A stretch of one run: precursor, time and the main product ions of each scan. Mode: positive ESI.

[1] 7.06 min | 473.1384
174.0544 <6.16>
199.0500 <12.70>
238.0972 <18.65>
285.0874 <6.49>
383.1506 <4.41>
411.1454 <100.00>
412.1524 <5.23>
455.1345 <12.41>
455.1844 <4.71>
456.1411 <16.20>

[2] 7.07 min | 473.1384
171.0933 <4.62>
174.0550 <52.44>
183.0917 <8.71>
195.0913 <37.70>
199.0504 <51.46>
200.0945 <6.52>
201.0648 <5.34>
210.1030 <19.71>
211.0867 <15.48>
213.1026 <24.37>
229.0986 <5.02>
238.0979 <100.00>
257.0931 <22.42>
285.0867 <12.95>
369.1341 <15.27>
383.1500 <18.85>
397.1279 <5.11>
411.1451 <78.17>
412.1530 <21.30>
413.1197 <6.33>
455.1883 <22.08>
456.1419 <38.35>

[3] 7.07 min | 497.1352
104.1083 <4.47>
184.0735 <12.99>
197.1061 <14.45>
211.0471 <100.00>
212.0503 <6.36>
224.0532 <4.31>
268.0454 <9.80>
279.0854 <5.33>
281.0521 <20.06>
292.0815 <42.97>
309.0846 <40.65>
397.0984 <4.68>
435.1396 <32.54>
436.1451 <6.73>
437.1217 <15.87>
453.1519 <27.27>
467.1402 <4.46>
479.1331 <6.68>
482.1157 <11.68>
497.1408 <37.04>

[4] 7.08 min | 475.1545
197.1075 <32.23>
213.1018 <8.87>
225.1024 <15.61>
241.0967 <4.40>
270.0993 <6.57>
413.1618 <100.00>
415.1398 <5.38>
457.1512 <10.96>
458.1593 <60.45>

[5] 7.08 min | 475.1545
156.0808 <4.24>
197.1079 <100.00>
213.1026 <55.08>
225.1024 <11.94>
241.0970 <10.76>
270.1000 <24.77>
413.1602 <8.09>
415.1403 <6.67>
458.1586 <7.42>

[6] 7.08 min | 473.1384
174.0537 <4.74>
199.0494 <13.57>
238.0975 <21.41>
285.0866 <9.12>
383.1519 <5.30>
411.1455 <100.00>
412.1489 <5.76>
455.1339 <12.18>
456.1433 <14.00>
473.1451 <39.26>

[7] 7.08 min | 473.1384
146.0596 <5.07>
174.0543 <59.42>
183.0914 <9.11>
195.0909 <40.14>
199.0497 <60.40>
200.0945 <6.98>
210.1020 <29.76>
211.0857 <14.64>
213.1025 <23.63>
237.1030 <5.78>
238.0972 <100.00>
257.0922 <23.79>
285.0859 <10.11>
341.1401 <5.03>
369.1359 <14.00>
383.1514 <22.12>
397.1273 <5.45>
411.1449 <97.17>
412.1505 <23.83>
413.1242 <7.90>
455.1850 <21.40>
456.1436 <33.33>

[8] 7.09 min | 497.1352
104.1057 <5.37>
169.0385 <5.47>
197.1077 <12.85>
211.0475 <100.00>
224.0474 <6.59>
252.0746 <4.10>
268.0461 <14.14>
269.0487 <4.82>
281.0517 <15.32>
281.0802 <5.11>
292.0815 <34.01>
309.0839 <60.06>
435.1418 <31.30>
436.1410 <5.55>
437.1228 <22.92>
453.1504 <17.97>
467.1437 <9.28>
479.1311 <7.81>
480.1352 <7.82>
482.1132 <11.19>

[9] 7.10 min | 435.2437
155.0098 <49.44>
173.0201 <5.18>
245.2255 <28.76>
263.2367 <100.00>
337.2737 <90.58>
417.2397 <34.30>

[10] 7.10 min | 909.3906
413.1593 <45.95>
457.1494 <16.10>
458.1595 <22.36>
475.1609 <100.00>

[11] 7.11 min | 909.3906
197.1071 <100.00>
198.1099 <4.65>
213.1029 <27.86>
225.1028 <22.80>
241.0989 <8.23>
270.0993 <23.86>
287.1024 <6.71>
395.1498 <4.57>
413.1601 <45.34>
415.1415 <12.62>
439.1378 <4.12>
458.1565 <36.69>

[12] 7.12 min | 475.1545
197.1073 <30.40>
213.1023 <8.23>
225.1018 <16.66>
270.1000 <7.93>
413.1610 <100.00>
415.1383 <5.34>
457.1504 <10.02>
458.1586 <57.96>
475.1607 <20.42>

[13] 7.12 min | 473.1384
174.0547 <6.74>
199.0497 <14.07>
238.0968 <21.23>
257.0927 <4.23>
285.0858 <7.31>
285.1215 <5.34>
383.1513 <8.36>
411.1455 <100.00>
412.1500 <8.33>
455.1335 <12.94>
455.1835 <9.67>
456.1425 <19.82>
473.1454 <46.00>

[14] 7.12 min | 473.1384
174.0546 <64.89>
185.1065 <8.02>
195.0911 <55.32>
196.0985 <10.87>
199.0504 <62.79>
210.1019 <32.93>
211.0853 <12.60>
213.1025 <20.18>
227.1174 <22.45>
238.0979 <96.92>
257.0918 <24.13>
257.1287 <24.73>
285.0863 <14.27>
285.1221 <34.16>
369.1351 <11.96>
383.1473 <13.87>
383.1863 <12.77>
411.1442 <100.00>
412.1513 <35.01>
413.1235 <9.81>
455.1848 <54.79>
456.1396 <23.66>

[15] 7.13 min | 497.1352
184.0759 <4.07>
186.2194 <7.76>
197.1086 <4.41>
211.0488 <100.00>
224.0572 <4.83>
251.0741 <4.11>
265.0893 <5.95>
281.0523 <13.71>
292.0825 <20.81>
309.0853 <36.40>
435.1451 <26.68>
436.1483 <8.18>
437.1218 <32.23>
453.1501 <21.64>
465.1241 <4.08>
467.1397 <5.73>
479.1338 <8.55>
482.1143 <12.02>
497.1405 <29.69>

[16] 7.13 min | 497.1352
57.0605 <44.07>
60.0807 <56.93>
72.0820 <13.35>
95.0503 <21.51>
112.1098 <21.59>
119.0838 <21.12>
146.0619 <19.95>
155.0077 <17.72>
184.0748 <44.60>
186.2205 <60.50>
196.0570 <12.84>
197.1038 <66.31>
200.0698 <20.21>
201.9719 <9.70>
211.0487 <100.00>
223.0469 <32.62>
229.1041 <15.48>
236.1467 <35.74>
268.0412 <18.07>
270.0984 <33.98>
309.0921 <10.80>
409.1250 <26.17>

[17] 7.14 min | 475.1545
197.1073 <30.81>
213.1026 <9.74>
225.1022 <16.96>
241.0970 <4.96>
270.0998 <5.25>
395.1501 <4.25>
413.1613 <100.00>
415.1383 <5.95>
457.1497 <11.10>
458.1584 <52.29>
475.1611 <23.82>

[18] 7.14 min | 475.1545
156.0812 <4.27>
197.1077 <100.00>
213.1029 <56.05>
225.1018 <9.94>
241.0969 <11.71>
270.0999 <26.17>
413.1612 <7.68>
415.1409 <6.12>
458.1580 <7.15>

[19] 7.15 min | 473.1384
174.0552 <5.39>
199.0498 <8.85>
227.1204 <6.24>
238.0965 <18.88>
285.0880 <9.73>
285.1241 <4.84>
383.1496 <5.30>
411.1451 <100.00>
412.1479 <10.28>
455.1353 <17.37>
455.1861 <11.31>
456.1413 <14.84>

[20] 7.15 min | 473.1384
174.0551 <46.26>
195.0918 <36.43>
199.0500 <52.78>
210.1038 <23.38>
211.0859 <11.06>
213.1029 <19.76>
227.1168 <36.65>
229.0584 <11.39>
238.0975 <100.00>
239.1190 <8.99>
241.0625 <14.36>
257.0925 <26.29>
257.1267 <32.47>
285.0864 <11.53>
285.1219 <39.77>
369.1330 <16.81>
383.1505 <19.52>
383.1854 <12.74>
411.1438 <87.01>
412.1507 <48.24>
455.1850 <42.68>
456.1413 <26.86>

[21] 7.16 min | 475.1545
156.0811 <4.94>
197.1078 <100.00>
213.1024 <48.93>
225.1031 <13.22>
241.0968 <9.42>
270.0999 <22.19>
413.1593 <7.65>
415.1391 <6.35>
458.1580 <8.45>

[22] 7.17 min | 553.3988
40.9999 <7.80>
69.0686 <6.26>
111.0076 <5.92>
239.1616 <81.69>
275.2347 <7.10>
319.2267 <4.14>
337.2338 <100.00>
491.3990 <15.37>
535.3880 <5.23>

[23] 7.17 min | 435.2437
109.1004 <5.42>
155.0101 <53.22>
173.0198 <10.04>
245.2251 <28.93>
263.2362 <100.00>
337.2725 <95.65>
417.2390 <33.74>

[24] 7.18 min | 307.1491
175.0388 <19.58>
187.0371 <8.25>
271.1329 <13.07>
289.1434 <100.00>

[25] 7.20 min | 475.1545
197.1068 <47.00>
213.1030 <12.83>
225.1030 <20.32>
270.0981 <14.28>
287.1029 <4.08>
395.1505 <4.56>
413.1604 <100.00>
439.1413 <6.13>
457.1512 <9.70>
458.1557 <58.35>
475.1599 <33.28>

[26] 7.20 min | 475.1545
56.0490 <4.34>
185.1057 <5.08>
186.2215 <5.98>
189.0647 <7.22>
197.1064 <100.00>
213.1021 <65.43>
225.1021 <9.63>
241.0976 <18.85>
270.0990 <22.58>
287.1026 <4.49>
367.1510 <4.34>
413.1582 <5.99>
415.1422 <6.81>
458.1564 <6.67>

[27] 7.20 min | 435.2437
81.0689 <4.14>
121.1002 <4.35>
123.1155 <5.60>
135.1153 <5.03>
147.1157 <4.21>
155.0097 <44.65>
173.0215 <10.67>
245.2255 <28.37>
263.2368 <65.43>
337.2734 <100.00>
338.2748 <4.13>
417.2397 <37.99>

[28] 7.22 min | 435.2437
151.1467 <4.05>
155.0101 <86.47>
165.1609 <4.03>
173.0206 <8.91>
186.2207 <10.33>
245.2266 <22.86>
263.2366 <96.63>
337.2736 <100.00>
417.2396 <48.44>

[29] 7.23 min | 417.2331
69.0685 <17.58>
81.0731 <10.14>
95.0505 <9.80>
95.0842 <23.41>
109.0997 <19.69>
121.1027 <15.36>
122.1012 <10.25>
123.1159 <46.19>
133.0992 <16.24>
137.0813 <12.06>
151.1503 <15.82>
155.0109 <92.63>
179.1797 <8.42>
181.1589 <12.47>
186.2194 <16.74>
219.2114 <15.28>
229.0970 <5.45>
245.2280 <36.96>
263.2375 <100.00>
287.2375 <7.34>
359.2038 <9.58>
417.2370 <17.77>

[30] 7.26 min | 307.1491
175.0393 <12.26>
187.0377 <6.07>
189.0536 <4.18>
201.0542 <4.55>
271.1334 <13.70>
289.1439 <100.00>

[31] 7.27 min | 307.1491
175.0389 <11.47>
187.0388 <4.57>
271.1324 <16.63>
289.1431 <100.00>

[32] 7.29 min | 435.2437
155.0101 <55.47>
165.1645 <4.35>
173.0204 <16.93>
245.2258 <15.37>
263.2363 <100.00>
337.2735 <88.04>
338.2744 <4.30>
417.2396 <40.19>

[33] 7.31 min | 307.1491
175.0385 <13.12>
187.0364 <4.41>
191.0330 <4.75>
271.1336 <13.24>
289.1435 <100.00>

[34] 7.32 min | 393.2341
57.0685 <4.30>
71.0850 <7.29>
81.0695 <4.29>
95.0843 <5.07>
97.1009 <4.03>
123.1159 <8.58>
155.0099 <100.00>
239.2368 <25.10>
393.2394 <24.96>

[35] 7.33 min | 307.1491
175.0394 <14.17>
187.0384 <6.04>
189.0547 <5.66>
271.1338 <15.26>
289.1438 <100.00>

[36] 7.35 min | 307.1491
175.0377 <13.66>
187.0383 <7.71>
271.1313 <14.78>
289.1424 <100.00>

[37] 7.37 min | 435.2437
81.0697 <4.10>
93.0660 <4.04>
95.0843 <13.13>
107.0843 <5.14>
135.1144 <5.66>
149.1308 <5.51>
151.1499 <6.05>
155.0096 <61.38>
163.1498 <4.32>
173.0200 <15.50>
186.2191 <5.10>
191.1086 <6.87>
245.2276 <33.13>
263.2361 <82.18>
264.2348 <4.52>
335.1611 <9.25>
337.2746 <100.00>
338.2789 <5.75>
359.0721 <4.79>
376.1683 <5.58>
417.2391 <50.83>
435.2405 <7.62>

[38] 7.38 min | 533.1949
197.1054 <60.30>
212.1302 <14.47>
213.0978 <7.80>
225.0984 <4.94>
228.0690 <8.91>
241.0994 <14.45>
247.1102 <20.39>
269.0983 <10.34>
287.1008 <12.07>
397.1635 <21.30>
415.1809 <13.37>
470.1428 <12.63>
471.2024 <56.79>
497.1762 <26.71>
515.1909 <30.49>
516.2008 <69.43>
517.1987 <4.87>
533.1994 <100.00>

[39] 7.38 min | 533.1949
197.1074 <100.00>
213.1021 <35.40>
225.1021 <9.79>
226.1107 <5.29>
227.1199 <14.65>
228.0742 <5.52>
233.0914 <6.97>
242.0943 <4.53>
247.1058 <23.40>
252.2013 <6.44>
270.0985 <20.26>
369.1637 <14.07>
397.1660 <38.13>
398.1734 <7.42>
398.2618 <4.05>
411.1733 <9.72>
443.2086 <11.24>
516.1959 <15.82>

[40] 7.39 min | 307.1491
175.0390 <12.24>
187.0389 <5.80>
271.1322 <12.33>
289.1436 <100.00>

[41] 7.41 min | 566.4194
86.0963 <26.49>
199.1799 <14.94>
227.1759 <44.65>
267.2399 <5.39>
295.2369 <12.42>
340.2598 <100.00>
408.3205 <17.02>
425.3494 <24.17>
453.3428 <79.00>
463.3300 <5.56>
521.4091 <13.33>
538.4321 <21.74>
566.4272 <27.76>

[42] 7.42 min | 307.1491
175.0384 <17.24>
187.0385 <8.30>
271.1323 <16.42>
289.1430 <100.00>

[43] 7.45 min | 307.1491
175.0392 <13.04>
189.0547 <5.44>
271.1322 <14.31>
289.1430 <100.00>

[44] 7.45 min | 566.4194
86.0966 <20.62>
199.1805 <8.55>
227.1750 <45.04>
295.2397 <16.19>
323.2311 <6.21>
340.2597 <100.00>
368.2551 <6.07>
408.3178 <12.60>
425.3475 <29.79>
453.3428 <61.87>
521.4021 <22.51>
538.4297 <29.83>
566.4271 <17.03>

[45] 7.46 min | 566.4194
86.0966 <100.00>
154.1599 <4.05>
199.1809 <81.35>
227.1756 <57.57>
267.2415 <13.84>
295.2360 <6.50>

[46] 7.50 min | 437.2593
97.1012 <5.63>
155.0096 <39.16>
156.0161 <4.91>
173.0204 <4.60>
247.2411 <6.05>
265.2530 <56.15>
339.2889 <100.00>
419.2547 <67.19>

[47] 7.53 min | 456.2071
107.0849 <4.73>
242.0787 <100.00>
243.0806 <4.62>
256.0940 <12.57>
456.2123 <25.22>

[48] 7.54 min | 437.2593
98.9822 <7.13>
155.0108 <90.67>
193.1545 <5.98>
247.2413 <9.22>
265.2520 <91.46>
339.2885 <100.00>
340.2933 <4.72>
419.2542 <77.98>

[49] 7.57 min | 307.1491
175.0389 <15.11>
187.0369 <7.54>
271.1329 <10.25>
289.1425 <100.00>

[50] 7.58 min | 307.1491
175.0394 <14.42>
187.0387 <7.14>
271.1337 <10.60>
289.1436 <100.00>

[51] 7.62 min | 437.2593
155.0108 <51.56>
247.2407 <19.04>
265.2521 <50.34>
339.2874 <100.00>
340.2926 <5.36>
419.2545 <58.20>
420.2543 <4.39>

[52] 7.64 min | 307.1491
175.0380 <18.82>
187.0399 <4.59>
189.0551 <4.20>
271.1315 <14.12>
289.1429 <100.00>

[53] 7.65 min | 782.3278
440.1714 <100.00>
458.1822 <28.27>
764.3252 <5.93>
782.3389 <46.26>

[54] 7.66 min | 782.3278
185.1072 <9.44>
213.1025 <100.00>
228.0760 <38.72>
289.1435 <54.49>
307.1535 <29.57>
440.1713 <28.44>

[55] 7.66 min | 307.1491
175.0396 <14.65>
187.0395 <5.76>
271.1309 <12.60>
289.1429 <100.00>

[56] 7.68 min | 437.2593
97.0657 <4.99>
98.9820 <7.03>
125.0942 <8.06>
125.1322 <6.98>
155.0100 <72.71>
247.2432 <23.91>
265.2526 <100.00>
339.2874 <92.92>
419.2530 <65.09>

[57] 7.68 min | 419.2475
69.0691 <13.84>
91.0531 <36.28>
95.0839 <10.03>
101.0732 <28.25>
109.1001 <24.72>
121.0986 <4.81>
129.0672 <9.00>
139.1117 <15.65>
141.1289 <17.19>
155.0114 <100.00>
163.1100 <16.25>
247.1379 <8.73>
247.2409 <12.94>
283.0348 <29.00>
318.8001 <5.58>
410.1858 <23.16>

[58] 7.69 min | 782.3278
307.1528 <5.27>
440.1711 <100.00>
458.1813 <26.39>
764.3276 <5.29>
782.3383 <45.46>

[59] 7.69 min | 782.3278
185.1069 <9.97>
213.1022 <100.00>
228.0760 <37.18>
289.1434 <53.22>
307.1529 <21.09>
440.1708 <24.22>

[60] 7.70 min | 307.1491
175.0380 <11.87>
187.0395 <4.88>
189.0548 <6.43>
271.1333 <16.76>
289.1428 <100.00>

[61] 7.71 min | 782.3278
307.1523 <5.94>
440.1720 <100.00>
441.1775 <4.43>
458.1831 <30.96>
764.3284 <5.83>
782.3391 <48.80>

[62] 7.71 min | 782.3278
185.1069 <9.91>
213.1022 <100.00>
228.0758 <41.46>
289.1428 <64.50>
307.1530 <34.13>
440.1707 <26.66>

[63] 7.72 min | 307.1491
175.0384 <18.60>
187.0387 <5.45>
271.1322 <24.05>
289.1432 <100.00>

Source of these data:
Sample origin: Penicillium atrosanguineum
Mass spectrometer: 6545 Q-TOF LC/MS
Preparation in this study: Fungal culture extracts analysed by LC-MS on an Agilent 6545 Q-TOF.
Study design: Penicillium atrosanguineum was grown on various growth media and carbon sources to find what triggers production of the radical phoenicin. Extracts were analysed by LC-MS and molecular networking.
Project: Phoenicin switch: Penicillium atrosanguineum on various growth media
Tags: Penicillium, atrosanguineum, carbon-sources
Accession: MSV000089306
